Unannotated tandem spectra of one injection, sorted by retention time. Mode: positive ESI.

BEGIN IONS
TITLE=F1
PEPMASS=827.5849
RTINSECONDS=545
827.5804 999
825.6321 48
825.5754 25
824.6102 38
550.3744 27
547.4556 25
463.3503 29
309.2198 27
279.2263 29
229.1995 26
228.2042 130
228.1680 35
227.2018 281
227.1497 48
202.1762 27
174.8573 27
171.1324 94
171.1148 36
END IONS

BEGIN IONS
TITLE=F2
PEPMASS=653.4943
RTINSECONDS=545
653.5032 999
651.5182 78
650.4435 75
412.3664 75
411.3380 123
371.2406 223
316.3019 74
298.2722 67
281.2659 67
262.2502 119
256.2345 72
231.2060 75
230.2096 110
229.2066 183
228.2021 338
227.1888 197
157.0952 79
94.0724 84
END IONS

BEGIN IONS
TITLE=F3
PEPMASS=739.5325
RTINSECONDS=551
739.5305 999
737.5112 38
737.4634 36
735.5883 40
724.9182 41
410.3223 31
368.3620 30
349.2570 49
309.2731 40
275.0484 30
255.2338 64
235.0885 30
228.2037 258
227.2004 335
215.1713 54
183.1066 30
157.1240 30
117.0931 52
END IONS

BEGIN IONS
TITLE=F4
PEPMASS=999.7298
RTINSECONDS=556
999.7310 46
997.7075 43
997.6265 40
941.7180 40
941.6762 60
940.6951 103
939.6940 210
311.2980 92
284.2670 78
283.2621 248
271.2246 47
256.2347 195
255.2286 990
229.2009 33
228.2032 154
227.1996 999
199.1680 127
171.1373 153
END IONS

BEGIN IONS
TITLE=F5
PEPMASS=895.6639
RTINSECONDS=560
895.6631 154
891.5292 38
312.3152 51
312.2829 98
311.2891 595
311.2357 50
283.2621 159
261.2080 40
256.2342 186
255.2301 999
255.1577 40
228.2047 188
227.1975 899
227.1516 44
199.1702 60
199.1511 62
172.1370 48
171.1383 512
END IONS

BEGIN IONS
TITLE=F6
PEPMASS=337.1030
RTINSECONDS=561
303.3210 224
254.2100 999
240.2563 656
128.0908 701
END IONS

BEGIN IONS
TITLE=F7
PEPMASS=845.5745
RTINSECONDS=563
845.5835 999
843.5883 50
843.5494 70
841.6770 51
841.5758 49
808.0209 57
684.6344 44
337.0956 57
330.2678 43
259.7194 38
255.2300 50
251.2003 38
237.1519 50
233.1867 45
227.2125 49
227.1137 40
159.1412 41
117.0434 45
END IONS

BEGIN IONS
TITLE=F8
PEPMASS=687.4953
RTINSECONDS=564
685.5149 100
685.4860 97
429.2747 105
427.2901 122
347.2833 128
307.2504 75
301.7175 122
289.2320 77
272.1967 80
255.1514 111
243.1763 127
233.1708 200
231.1673 74
175.1317 188
173.1528 999
117.0940 145
115.1123 323
99.0822 100
END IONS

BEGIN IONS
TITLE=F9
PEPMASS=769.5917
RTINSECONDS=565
769.5816 999
767.5251 66
727.0162 43
488.3197 63
487.3176 125
305.1970 51
300.2784 48
285.2761 66
284.2642 58
258.2413 116
257.2386 290
256.2346 683
256.1967 112
255.2316 910
229.2037 202
229.1778 55
228.2040 496
227.1992 588
END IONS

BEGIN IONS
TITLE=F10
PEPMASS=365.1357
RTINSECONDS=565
365.2220 150
365.1172 999
END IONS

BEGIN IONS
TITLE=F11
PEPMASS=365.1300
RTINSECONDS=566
363.0541 285
243.1015 935
241.1815 555
211.1359 999
END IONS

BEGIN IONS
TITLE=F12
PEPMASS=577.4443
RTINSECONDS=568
577.4404 999
575.4068 236
575.3295 253
561.6077 155
418.3706 144
365.1295 151
295.1903 151
295.1552 102
279.2372 190
266.2833 302
263.2484 134
256.0054 116
237.1452 246
237.1170 155
END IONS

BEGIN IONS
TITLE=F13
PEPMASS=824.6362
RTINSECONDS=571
822.6470 87
765.6223 83
763.5823 93
697.5151 106
545.3625 527
487.3037 79
367.3038 76
361.2802 69
342.3070 77
312.2864 73
257.2430 77
255.2260 999
233.1812 91
228.1954 155
227.1985 807
227.1580 77
199.1715 159
171.1379 203
END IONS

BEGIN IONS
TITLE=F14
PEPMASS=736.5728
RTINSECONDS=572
676.5369 53
675.5303 59
675.4818 31
312.2871 50
311.2932 52
311.2647 38
284.2634 23
283.2604 124
256.2398 115
255.2299 999
228.2001 110
227.1989 964
200.1708 32
199.1684 75
173.1563 49
171.1379 117
171.1151 52
117.0911 24
END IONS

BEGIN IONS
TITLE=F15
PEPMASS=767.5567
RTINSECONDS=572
767.5571 999
764.6587 33
699.5272 13
697.4781 15
388.3138 14
311.2885 15
284.2598 20
283.2672 15
283.2522 15
256.2248 21
255.2279 75
229.2027 13
228.2016 28
228.1446 14
227.2044 62
171.1185 22
159.1341 15
116.0807 13
END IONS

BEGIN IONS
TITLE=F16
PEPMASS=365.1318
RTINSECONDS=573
365.1291 999
349.2314 39
243.0924 69
107.0844 36
END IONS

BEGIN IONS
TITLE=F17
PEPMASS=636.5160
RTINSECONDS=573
636.5096 999
634.5132 212
633.4630 134
379.3071 131
340.2807 112
337.1094 123
297.2424 150
285.2505 137
257.2466 252
256.2218 327
255.2360 343
255.2162 174
229.2090 129
228.2033 439
227.1974 453
226.1978 171
199.1670 134
189.0795 179
END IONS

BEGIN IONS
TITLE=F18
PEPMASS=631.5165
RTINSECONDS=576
629.3293 108
517.3167 78
312.2657 122
311.2932 140
311.2576 125
289.1770 78
283.2606 396
256.2377 230
256.2082 136
255.2297 999
254.1399 105
240.1685 112
228.1902 136
227.1972 863
227.1584 220
199.1693 373
171.1372 310
95.0789 85
END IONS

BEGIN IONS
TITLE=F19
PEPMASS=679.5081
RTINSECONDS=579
676.6382 93
664.6205 117
384.2727 85
366.1386 130
365.1377 999
365.0696 150
338.1089 159
337.1044 636
337.0613 167
336.1822 104
316.2711 100
301.0740 91
283.2662 167
256.2477 104
234.1595 126
227.1999 189
199.1812 91
125.0944 122
END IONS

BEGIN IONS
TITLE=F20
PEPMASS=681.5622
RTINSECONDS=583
681.5588 999
679.5045 114
665.5742 61
384.3556 70
367.1426 56
366.1398 220
365.1297 352
355.1479 54
351.3315 85
338.1147 124
337.1075 164
309.2853 58
307.2537 50
297.8222 61
198.0393 59
195.1195 74
163.0764 66
152.9957 67
END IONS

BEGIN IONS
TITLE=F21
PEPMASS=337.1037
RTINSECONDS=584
337.1031 999
182.5579 29
97.2429 17
92.6238 41
END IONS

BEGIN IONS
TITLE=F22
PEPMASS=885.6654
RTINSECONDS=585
885.6630 999
883.6462 35
881.7101 24
604.4109 73
604.3453 18
603.3906 45
546.3326 23
545.3359 40
410.3209 18
324.2452 19
284.2612 25
283.2567 39
257.2402 28
256.2328 29
255.2337 19
249.0975 20
233.1759 18
227.2009 43
END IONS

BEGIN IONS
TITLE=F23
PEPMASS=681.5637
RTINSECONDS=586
681.5608 999
679.6485 101
679.4855 47
646.5197 122
640.0126 60
591.4745 66
428.3587 51
399.2299 53
383.0298 53
367.1239 73
366.1283 186
365.1277 633
340.1100 131
338.1097 58
337.1011 163
337.0726 77
337.0390 103
163.0801 94
END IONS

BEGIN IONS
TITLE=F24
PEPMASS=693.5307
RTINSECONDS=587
693.5288 999
652.4629 24
651.4896 24
412.2644 50
412.2029 22
411.2772 131
411.2444 33
369.2334 54
369.1823 32
353.2275 176
352.2277 45
289.2071 40
256.2054 21
252.1686 21
237.1641 22
211.0765 28
196.1105 23
175.1275 26
END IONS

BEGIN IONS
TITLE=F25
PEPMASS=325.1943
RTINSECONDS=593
325.1942 999
293.1958 80
284.9138 90
END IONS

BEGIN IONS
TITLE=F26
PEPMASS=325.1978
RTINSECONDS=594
325.1996 999
284.9764 115
279.9689 126
261.8920 153
186.2177 120
END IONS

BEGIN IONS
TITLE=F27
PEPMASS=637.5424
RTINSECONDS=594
635.4958 447
634.4241 791
618.5578 402
575.5003 537
465.3214 552
410.1989 611
365.1018 746
338.1138 731
337.0984 507
326.2236 552
325.2141 432
325.1793 611
280.2671 731
263.2441 731
255.1465 537
237.1498 492
226.9642 746
221.2132 999
END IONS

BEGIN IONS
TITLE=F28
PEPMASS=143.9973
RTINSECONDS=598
133.9733 458
132.9675 986
132.8591 115
131.9643 135
122.0181 514
121.9664 999
120.9817 204
120.9327 142
119.9572 122
117.9752 175
116.9722 250
115.9656 320
115.9519 165
103.9373 188
90.9495 185
84.9631 158
END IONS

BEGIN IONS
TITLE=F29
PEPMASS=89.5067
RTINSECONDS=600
87.9970 238
87.0024 999
81.9410 118
78.0045 156
77.9920 181
END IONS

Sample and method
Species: Homo sapiens
MS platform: maXis
Extract: 80% methanol
Material: skin swab
Method: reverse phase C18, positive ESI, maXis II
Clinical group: deceased
Treatment: decomposition of donor body outdoors
Title: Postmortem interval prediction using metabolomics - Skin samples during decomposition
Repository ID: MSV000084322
